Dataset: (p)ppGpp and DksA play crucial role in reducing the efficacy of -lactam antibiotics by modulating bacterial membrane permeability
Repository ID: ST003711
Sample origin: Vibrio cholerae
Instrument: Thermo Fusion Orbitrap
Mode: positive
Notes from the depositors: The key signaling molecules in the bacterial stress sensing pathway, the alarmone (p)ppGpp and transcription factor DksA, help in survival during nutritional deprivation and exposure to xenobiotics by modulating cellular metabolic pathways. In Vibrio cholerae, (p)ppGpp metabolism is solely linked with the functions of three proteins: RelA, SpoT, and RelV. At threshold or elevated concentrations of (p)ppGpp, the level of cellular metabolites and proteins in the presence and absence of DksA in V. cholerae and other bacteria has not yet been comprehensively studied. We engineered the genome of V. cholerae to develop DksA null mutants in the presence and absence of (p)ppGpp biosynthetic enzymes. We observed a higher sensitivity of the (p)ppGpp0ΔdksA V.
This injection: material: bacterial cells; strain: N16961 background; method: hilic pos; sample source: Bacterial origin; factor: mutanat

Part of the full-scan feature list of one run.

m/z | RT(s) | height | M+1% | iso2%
341.0454 | 146 | 3.3e4 | - | -
981.0788 | 146 | 3.2e4 | 69 | 59
311.5487 | 146 | 3.0e4 | - | -
980.0802 | 146 | 3.0e4 | - | -
194.0701 | 146 | 2.9e4 | - | -
584.9331 | 146 | 2.8e4 | - | -
712.5673 | 146 | 2.6e4 | - | -
714.5635 | 146 | 2.3e4 | - | -
310.5502 | 146 | 2.3e4 | - | -
817.0768 | 146 | 2.3e4 | - | -
711.5684 | 146 | 1.7e4 | - | -
452.0450 | 146 | 1.6e4 | - | -
555.5545 | 146 | 1.5e4 | - | -
725.0498 | 146 | 1.4e4 | - | -
550.5618 | 146 | 1.3e4 | - | -
825.0638 | 146 | 1.3e4 | - | -
887.5339 | 146 | 1.2e4 | - | -
927.0777 | 146 | 1.0e4 | - | -
880.5444 | 146 | 1.0e4 | - | -
314.5444 | 146 | 9.4e3 | - | -
251.0675 | 146 | 8.2e3 | - | -
343.0419 | 146 | 8.1e3 | - | -
606.5617 | 146 | 7.2e3 | - | -
396.0459 | 146 | 7.2e3 | - | -
570.9169 | 146 | 7.2e3 | - | -
481.0232 | 146 | 5.4e3 | - | -
723.0522 | 147 | 7.1e4 | - | -
339.0487 | 147 | 6.5e4 | - | -
877.0691 | 147 | 6.4e4 | - | -
870.0796 | 147 | 6.2e4 | - | -
344.0415 | 147 | 4.7e4 | - | -
445.0552 | 147 | 4.5e4 | - | -
337.0516 | 147 | 4.2e4 | - | -
71.0372 | 147 | 3.8e4 | - | -
367.5476 | 147 | 3.2e4 | - | -
363.5535 | 147 | 3.2e4 | - | -
196.0671 | 147 | 3.0e4 | - | -
823.0677 | 147 | 2.5e4 | - | -
875.5714 | 147 | 2.4e4 | 67 | 43
979.0817 | 147 | 2.3e4 | - | -
548.0661 | 147 | 2.2e4 | - | -
869.0808 | 147 | 2.1e4 | - | -
313.5458 | 147 | 2.1e4 | - | -
102.1278 | 147 | 2.0e4 | - | -
291.0382 | 147 | 1.9e4 | - | -
469.5599 | 147 | 1.5e4 | - | -
73.0343 | 147 | 1.5e4 | - | -
247.0734 | 147 | 1.1e4 | - | -
476.5495 | 147 | 9.6e3 | - | -
199.9699 | 147 | 9.1e3 | - | -
105.0903 | 147 | 9.0e3 | - | -
976.0860 | 147 | 7.9e3 | - | -
141.0669 | 147 | 5.8e3 | - | -
234.0409 | 149 | 4.2e4 | - | -
564.5221 | 149 | 4.0e4 | - | -
249.0704 | 149 | 1.4e4 | - | -
792.5721 | 149 | 7.5e3 | - | -
245.0768 | 151 | 8.2e4 | - | -
173.0921 | 151 | 2.7e4 | - | -
349.5136 | 151 | 1.4e4 | - | -
128.0707 | 151 | 6.7e3 | - | -
152.0567 | 153 | 7.0e4 | - | -
360.9772 | 153 | 4.6e4 | - | -
137.0266 | 153 | 4.2e4 | - | -
110.0350 | 153 | 3.4e4 | - | -
741.9844 | 153 | 3.0e4 | - | -
398.1308 | 153 | 2.4e4 | - | -
156.9840 | 153 | 2.2e4 | - | -
362.9740 | 153 | 2.0e4 | - | -
327.1068 | 153 | 1.5e4 | - | -
262.1034 | 153 | 1.2e4 | - | -
517.9895 | 153 | 9.5e3 | - | -
184.0638 | 153 | 9.4e3 | - | -
342.1046 | 153 | 8.1e3 | - | -
521.9837 | 153 | 8.1e3 | - | -
326.0377 | 153 | 7.5e3 | - | -
758.9201 | 154 | 5.9e4 | - | -
775.8551 | 154 | 5.6e4 | - | -
750.9315 | 154 | 5.5e4 | - | -
404.1427 | 154 | 5.2e4 | - | -
302.3054 | 154 | 5.2e4 | 21 | -
376.2595 | 154 | 4.5e4 | - | -
773.8583 | 154 | 4.2e4 | - | -
434.3127 | 154 | 4.2e4 | - | -
777.8523 | 154 | 4.1e4 | - | -
274.0815 | 154 | 4.1e4 | - | -
119.0353 | 154 | 3.6e4 | - | -
551.2501 | 154 | 3.4e4 | - | -
779.8491 | 154 | 3.1e4 | - | -
771.8610 | 154 | 2.6e4 | - | -
136.6205 | 154 | 2.5e4 | - | -
218.1751 | 154 | 2.4e4 | - | -
137.4733 | 154 | 2.4e4 | - | -
154.0724 | 154 | 2.1e4 | - | -
218.2115 | 154 | 2.0e4 | - | -
690.5068 | 154 | 1.9e4 | - | -
282.1197 | 154 | 1.8e4 | - | -
760.9168 | 154 | 1.7e4 | - | -
370.1359 | 154 | 1.5e4 | - | -
688.4913 | 154 | 1.3e4 | - | -
